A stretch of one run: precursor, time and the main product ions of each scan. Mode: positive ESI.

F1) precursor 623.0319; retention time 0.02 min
540.004 (100), 623.032 (93), 477.985 (39), 558.014 (33), 475.990 (23), 393.963 (20), 455.983 (18), 413.970 (13), 415.967 (12), 331.943 (10), 541.006 (10), 351.950 (9), 289.931 (8), 457.979 (6)

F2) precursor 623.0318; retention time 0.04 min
540.003 (100), 623.031 (87), 477.986 (38), 558.014 (30), 475.990 (23), 393.963 (21), 455.983 (19), 413.970 (14), 415.966 (14), 331.943 (12), 541.005 (9), 351.950 (7), 289.930 (6), 457.978 (5)

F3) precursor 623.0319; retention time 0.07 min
540.004 (100), 623.032 (90), 477.985 (40), 558.015 (32), 475.989 (23), 393.962 (21), 455.982 (17), 413.971 (15), 415.966 (13), 331.943 (10), 541.007 (9), 351.950 (8), 289.930 (7), 457.978 (6)

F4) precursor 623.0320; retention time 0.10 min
540.004 (100), 623.031 (93), 477.986 (36), 558.015 (31), 393.962 (23), 475.990 (20), 455.982 (17), 413.970 (14), 331.943 (14), 415.966 (13), 351.951 (10), 541.006 (9), 457.977 (8), 289.930 (7)

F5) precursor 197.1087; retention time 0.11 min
154.049 (100), 124.083 (44), 169.111 (41), 70.029 (41), 98.029 (40), 197.108 (33), 141.112 (20), 132.931 (15), 98.944 (14), 155.055 (13), 100.044 (13), 150.942 (13), 153.042 (12), 124.992 (10)

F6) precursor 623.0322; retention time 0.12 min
540.004 (100), 623.032 (88), 477.984 (39), 558.014 (30), 475.990 (23), 393.964 (20), 455.983 (19), 413.971 (13), 415.965 (13), 331.943 (12), 541.007 (9), 351.951 (9), 289.930 (6), 457.980 (6)

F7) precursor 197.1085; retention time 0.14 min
154.049 (100), 98.028 (46), 124.084 (42), 197.109 (41), 70.029 (35), 169.111 (35), 100.045 (14), 141.112 (14), 124.992 (14), 153.042 (12), 132.931 (11), 72.046 (10), 150.946 (5), 155.054 (5)

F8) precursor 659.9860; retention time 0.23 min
191.057 (100), 219.065 (85), 207.031 (62), 235.040 (42), 122.896 (22), 223.006 (17), 240.950 (14), 387.163 (14), 226.933 (11), 172.958 (10), 317.013 (9), 208.036 (9), 242.911 (9), 359.154 (8)

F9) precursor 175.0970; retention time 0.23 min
70.029 (100), 130.071 (27), 116.042 (12), 118.990 (8), 133.007 (8), 71.032 (5), 175.096 (5), 112.057 (4), 137.004 (3), 100.978 (3), 98.029 (3), 158.070 (3), 84.047 (3), 114.994 (3)

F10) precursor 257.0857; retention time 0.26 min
196.096 (100), 195.093 (57), 257.085 (55), 168.098 (55), 167.095 (42), 125.044 (35), 98.028 (20), 126.047 (19), 255.149 (15), 194.108 (13), 155.057 (12), 84.047 (9), 99.032 (9), 197.099 (6)

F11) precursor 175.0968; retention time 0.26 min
70.029 (100), 130.071 (28), 116.041 (11), 175.097 (7), 71.014 (4), 158.069 (3), 112.058 (3), 98.031 (3), 68.013 (2), 118.990 (2)

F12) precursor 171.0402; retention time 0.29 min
134.033 (100), 171.041 (59), 152.046 (21), 135.037 (14), 70.030 (14), 124.049 (10), 84.047 (9), 106.035 (9), 80.014 (8), 94.032 (7), 110.041 (7), 96.011 (5), 169.075 (5), 98.028 (5)

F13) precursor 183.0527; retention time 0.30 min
91.021 (100), 95.017 (42), 136.049 (40), 110.042 (36), 119.021 (35), 107.019 (31), 81.010 (31), 111.998 (24), 123.016 (22), 137.051 (16), 83.026 (13), 93.018 (11), 118.036 (11), 117.028 (9)

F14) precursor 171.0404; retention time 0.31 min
134.033 (100), 171.041 (65), 152.046 (14), 70.029 (10), 84.046 (9), 124.046 (9), 135.037 (8), 169.077 (8), 79.020 (8), 94.032 (6), 80.015 (6), 122.032 (5), 86.062 (5), 106.035 (4)

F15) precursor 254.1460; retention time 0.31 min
195.093 (100), 167.095 (44), 125.043 (23), 194.108 (16), 98.029 (12), 254.146 (10), 196.096 (8), 166.110 (5), 70.029 (4), 122.069 (4), 168.098 (3), 97.045 (2), 154.050 (2), 220.089 (2)

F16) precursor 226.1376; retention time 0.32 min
125.043 (100), 209.109 (89), 154.049 (55), 169.074 (20), 181.112 (18), 141.076 (17), 70.029 (13), 84.047 (12), 98.028 (10), 153.041 (8), 112.046 (7), 126.048 (6), 226.138 (5), 210.113 (5)

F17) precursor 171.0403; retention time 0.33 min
134.034 (100), 171.040 (20), 135.037 (16), 152.046 (15), 124.048 (8), 94.033 (5), 84.047 (5), 123.040 (4), 106.034 (4), 107.019 (3), 153.048 (2), 80.016 (2)

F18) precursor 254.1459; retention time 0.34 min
195.093 (100), 167.095 (52), 125.043 (23), 194.109 (22), 98.029 (13), 254.145 (12), 196.096 (7), 166.111 (6), 168.098 (4), 122.068 (4), 70.029 (3), 220.090 (3), 97.044 (2)

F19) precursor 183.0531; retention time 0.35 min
91.021 (100), 119.020 (55), 136.049 (48), 123.017 (35), 95.017 (31), 110.042 (25), 107.019 (18), 92.025 (12), 81.011 (10), 70.029 (10), 120.025 (9), 93.013 (7), 137.053 (6), 83.027 (6)

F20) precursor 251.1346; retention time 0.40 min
195.093 (100), 167.095 (45), 125.043 (24), 110.041 (19), 194.109 (15), 98.029 (14), 178.112 (7), 166.111 (4), 122.068 (4), 251.135 (4), 196.096 (4), 70.029 (4), 154.049 (2), 168.098 (2)

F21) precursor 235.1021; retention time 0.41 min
146.035 (100), 110.041 (83), 235.102 (42), 128.022 (25), 162.079 (13), 82.019 (8), 118.036 (7), 154.049 (6), 130.038 (6), 207.105 (6), 132.018 (5), 166.038 (5), 217.089 (5), 93.013 (5)

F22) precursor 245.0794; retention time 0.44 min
125.043 (100), 181.075 (90), 153.078 (31), 70.029 (9), 110.041 (8), 153.042 (7), 182.079 (7), 84.011 (7), 84.047 (6), 126.046 (5), 154.049 (4), 219.107 (3), 174.081 (3), 245.083 (2)

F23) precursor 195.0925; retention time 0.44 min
195.092 (100), 125.043 (79), 167.095 (62), 98.029 (44), 70.029 (35), 154.049 (31), 122.069 (19), 153.043 (7), 126.049 (7), 99.034 (7), 84.047 (6), 110.066 (6), 169.112 (5), 97.044 (5)

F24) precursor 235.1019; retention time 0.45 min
110.041 (100), 235.102 (50), 146.035 (32), 162.080 (17), 130.974 (10), 207.105 (9), 93.012 (9), 125.043 (8), 217.090 (8), 128.022 (8), 83.027 (7), 84.048 (7), 154.049 (6), 70.029 (6)

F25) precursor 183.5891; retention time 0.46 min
110.042 (100), 83.027 (11), 93.013 (10), 86.063 (9), 156.052 (6), 111.045 (4), 116.041 (4), 70.029 (3)

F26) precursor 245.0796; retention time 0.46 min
181.076 (100), 125.043 (67), 153.078 (18), 182.078 (7), 84.010 (6), 70.029 (5), 110.042 (4), 153.041 (4), 126.046 (3), 84.047 (2)

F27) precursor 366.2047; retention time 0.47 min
110.042 (100), 166.038 (57), 234.107 (30), 251.135 (29), 235.103 (27), 221.086 (21), 178.112 (20), 223.137 (18), 249.082 (14), 156.052 (9), 176.059 (8), 253.114 (7), 138.040 (7), 190.113 (7)

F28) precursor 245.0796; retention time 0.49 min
181.076 (100), 125.043 (41), 153.078 (11), 182.079 (7), 70.029 (3), 84.010 (3), 126.046 (2)

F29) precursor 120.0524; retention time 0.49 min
103.023 (100), 77.004 (51), 91.022 (39), 120.052 (19), 105.014 (15), 102.014 (11), 118.037 (9), 95.017 (8), 104.027 (6), 65.003 (6), 92.025 (4), 78.007 (4), 80.015 (3), 81.000 (3)

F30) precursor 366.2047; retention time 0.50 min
110.041 (100), 166.038 (65), 234.107 (34), 251.135 (33), 120.052 (29), 235.103 (28), 178.112 (23), 223.138 (19), 221.086 (14), 156.053 (11), 166.063 (11), 249.082 (9), 253.114 (9), 111.044 (7)

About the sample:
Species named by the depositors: Skin microbe isolates
Mass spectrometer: impact HD
This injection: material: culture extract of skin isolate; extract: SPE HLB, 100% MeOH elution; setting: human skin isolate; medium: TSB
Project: Human Skin Microbiome Isolates
